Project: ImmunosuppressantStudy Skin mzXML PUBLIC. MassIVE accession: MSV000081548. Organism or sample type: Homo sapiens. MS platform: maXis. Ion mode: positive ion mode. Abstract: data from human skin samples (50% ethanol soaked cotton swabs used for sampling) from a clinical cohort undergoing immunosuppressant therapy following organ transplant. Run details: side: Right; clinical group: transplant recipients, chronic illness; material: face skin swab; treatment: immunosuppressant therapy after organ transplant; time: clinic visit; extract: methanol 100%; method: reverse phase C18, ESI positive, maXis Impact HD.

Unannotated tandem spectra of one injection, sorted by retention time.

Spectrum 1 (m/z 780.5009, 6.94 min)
{89.0612, 160}
{133.0872, 266}
{177.1121, 239}
{221.1413, 97}
{265.1659, 76}
{283.1736, 100}
{283.2621, 278}
{311.2936, 1000}
{312.2977, 245}
{327.2031, 76}

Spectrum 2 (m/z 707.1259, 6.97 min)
{89.0594, 65}
{133.0855, 188}
{177.1108, 166}
{211.0940, 69}
{221.1353, 71}
{283.2634, 1000}
{284.2662, 192}
{377.2122, 59}
{705.4217, 68}
{705.4672, 66}

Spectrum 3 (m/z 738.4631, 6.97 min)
{89.0602, 96}
{133.0862, 276}
{177.1107, 146}
{221.1362, 49}
{283.2622, 201}
{311.2942, 1000}
{312.2984, 224}
{735.4607, 55}
{735.5277, 62}
{736.4628, 49}

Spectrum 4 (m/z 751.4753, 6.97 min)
{87.0457, 54}
{89.0603, 97}
{133.0858, 195}
{166.0900, 55}
{177.1113, 181}
{188.1027, 76}
{283.1764, 56}
{283.2624, 84}
{311.2942, 1000}
{312.2974, 218}

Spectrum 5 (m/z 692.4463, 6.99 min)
{89.0603, 73}
{95.0870, 83}
{133.0871, 271}
{177.1095, 177}
{283.2620, 1000}
{284.2672, 216}
{285.2682, 58}
{311.2930, 267}
{377.2141, 60}
{690.4446, 61}

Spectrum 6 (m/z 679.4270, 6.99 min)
{89.0617, 86}
{133.0858, 163}
{177.1129, 137}
{283.2636, 1000}
{284.2671, 241}
{311.2940, 328}
{312.2957, 102}
{375.2029, 77}
{377.2165, 117}
{677.4408, 92}

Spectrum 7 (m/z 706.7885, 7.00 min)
{89.0603, 91}
{133.0857, 154}
{177.1121, 168}
{221.1370, 66}
{283.1757, 37}
{283.2618, 140}
{311.2939, 1000}
{312.2977, 228}
{313.3055, 34}
{377.2131, 34}

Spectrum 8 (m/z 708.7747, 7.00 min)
{89.0603, 84}
{133.0861, 197}
{177.1123, 161}
{188.1010, 37}
{221.1372, 44}
{283.1758, 33}
{283.2670, 38}
{311.2941, 1000}
{312.2975, 257}
{313.3009, 43}

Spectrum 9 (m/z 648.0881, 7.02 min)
{89.0577, 92}
{133.0866, 93}
{134.0936, 63}
{177.1114, 211}
{192.1420, 49}
{283.1806, 81}
{283.2227, 55}
{283.2614, 1000}
{284.2660, 175}
{311.2986, 170}

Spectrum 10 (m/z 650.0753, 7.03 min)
{133.0879, 105}
{177.1126, 183}
{211.0951, 80}
{270.3141, 86}
{283.2610, 1000}
{284.2648, 250}
{285.2645, 98}
{311.2941, 304}
{312.2984, 150}
{647.4050, 106}

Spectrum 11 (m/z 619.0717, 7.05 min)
{125.9890, 151}
{133.0849, 336}
{177.1116, 245}
{283.2626, 1000}
{284.2636, 226}
{311.2953, 386}
{312.2964, 248}
{377.2153, 151}
{393.9727, 149}
{540.0026, 292}

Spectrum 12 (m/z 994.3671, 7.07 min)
{89.0610, 138}
{90.0649, 57}
{131.0706, 48}
{133.0862, 264}
{177.1102, 156}
{188.1020, 44}
{221.1373, 53}
{311.2933, 1000}
{312.2953, 267}
{924.5485, 45}

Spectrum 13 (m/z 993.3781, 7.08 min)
{89.0611, 86}
{115.0776, 59}
{133.0853, 201}
{134.0937, 64}
{177.1132, 193}
{265.1661, 79}
{311.2921, 1000}
{312.2964, 152}
{386.9971, 63}
{990.6219, 63}

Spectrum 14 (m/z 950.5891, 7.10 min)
{89.0598, 108}
{117.0894, 41}
{133.0852, 178}
{144.0758, 41}
{177.1117, 131}
{188.1002, 45}
{221.1376, 61}
{311.2924, 1000}
{312.2957, 191}
{331.1753, 39}

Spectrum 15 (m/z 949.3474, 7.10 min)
{87.0448, 45}
{89.0603, 92}
{133.0853, 193}
{177.1109, 120}
{221.1353, 39}
{283.1757, 46}
{311.2925, 1000}
{312.2962, 230}
{615.4211, 66}
{616.4177, 69}

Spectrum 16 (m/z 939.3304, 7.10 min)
{89.0597, 77}
{131.0681, 43}
{133.0859, 212}
{144.0767, 54}
{177.1111, 188}
{221.1376, 52}
{283.1721, 43}
{311.2926, 1000}
{312.2963, 253}
{377.2144, 48}

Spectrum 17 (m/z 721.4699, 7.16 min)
{89.0599, 48}
{133.0858, 90}
{177.1121, 60}
{283.2627, 1000}
{284.2662, 180}
{285.2682, 37}
{311.2934, 218}
{312.2962, 57}
{333.1891, 30}
{377.2125, 39}

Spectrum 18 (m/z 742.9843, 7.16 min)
{89.0593, 36}
{95.0872, 32}
{123.1176, 30}
{133.0858, 61}
{177.1111, 45}
{283.2628, 1000}
{284.2666, 259}
{285.2676, 48}
{311.2921, 127}
{377.2153, 50}

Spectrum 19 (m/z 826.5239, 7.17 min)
{89.0598, 66}
{133.0856, 164}
{146.0943, 32}
{166.0889, 45}
{177.1114, 153}
{221.1400, 59}
{232.1257, 37}
{283.1771, 38}
{311.2941, 1000}
{312.2963, 211}

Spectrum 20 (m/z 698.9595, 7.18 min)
{89.0600, 29}
{133.0863, 81}
{177.1121, 59}
{283.2632, 1000}
{284.2662, 191}
{311.2941, 145}
{312.2969, 34}
{377.2152, 27}
{421.2407, 23}

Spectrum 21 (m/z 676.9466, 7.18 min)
{89.0608, 33}
{133.0862, 83}
{177.1123, 49}
{221.1378, 27}
{283.2634, 1000}
{284.2661, 199}
{285.2696, 23}
{311.2947, 193}
{312.2964, 44}
{377.2141, 25}

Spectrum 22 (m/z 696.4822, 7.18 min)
{89.0606, 60}
{133.0859, 67}
{177.1121, 75}
{221.1364, 23}
{283.2631, 1000}
{284.2669, 220}
{311.2943, 158}
{312.2964, 60}
{333.1861, 25}
{377.2151, 35}

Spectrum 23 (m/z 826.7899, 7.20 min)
{89.0606, 133}
{133.0862, 230}
{177.1125, 257}
{221.1399, 84}
{283.1759, 88}
{311.2944, 1000}
{312.2667, 54}
{312.2983, 249}
{313.2978, 62}
{377.2156, 61}

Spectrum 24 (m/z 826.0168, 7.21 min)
{89.0610, 149}
{133.0871, 236}
{177.1137, 164}
{283.2646, 124}
{284.2619, 64}
{311.2938, 1000}
{312.2990, 212}
{421.2400, 54}
{809.7355, 56}
{810.2334, 56}

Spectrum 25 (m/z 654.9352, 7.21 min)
{89.0604, 26}
{133.0863, 64}
{177.1123, 38}
{283.2640, 1000}
{284.2666, 190}
{311.2951, 70}
{377.2163, 31}

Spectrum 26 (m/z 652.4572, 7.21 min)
{89.0608, 32}
{133.0869, 84}
{177.1124, 46}
{221.1399, 22}
{283.2639, 1000}
{284.2672, 189}
{311.2951, 127}
{312.2983, 36}
{333.1903, 21}
{377.2146, 33}

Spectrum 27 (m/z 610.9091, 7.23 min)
{133.0861, 39}
{177.1122, 27}
{283.2640, 1000}
{284.2672, 168}

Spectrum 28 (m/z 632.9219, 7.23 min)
{89.0606, 27}
{133.0863, 82}
{177.1122, 38}
{283.2637, 1000}
{284.2673, 209}
{311.2949, 89}
{312.2990, 20}
{377.2142, 36}

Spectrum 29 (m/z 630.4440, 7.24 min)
{89.0604, 25}
{133.0862, 80}
{177.1131, 50}
{283.1776, 25}
{283.2635, 1000}
{284.2668, 206}
{311.2941, 187}
{312.2964, 33}
{333.1893, 23}
{377.2146, 27}

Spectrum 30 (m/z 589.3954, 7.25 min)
{133.0862, 41}
{177.1121, 21}
{283.2632, 1000}
{284.2664, 215}
{285.2686, 22}
{377.2136, 28}
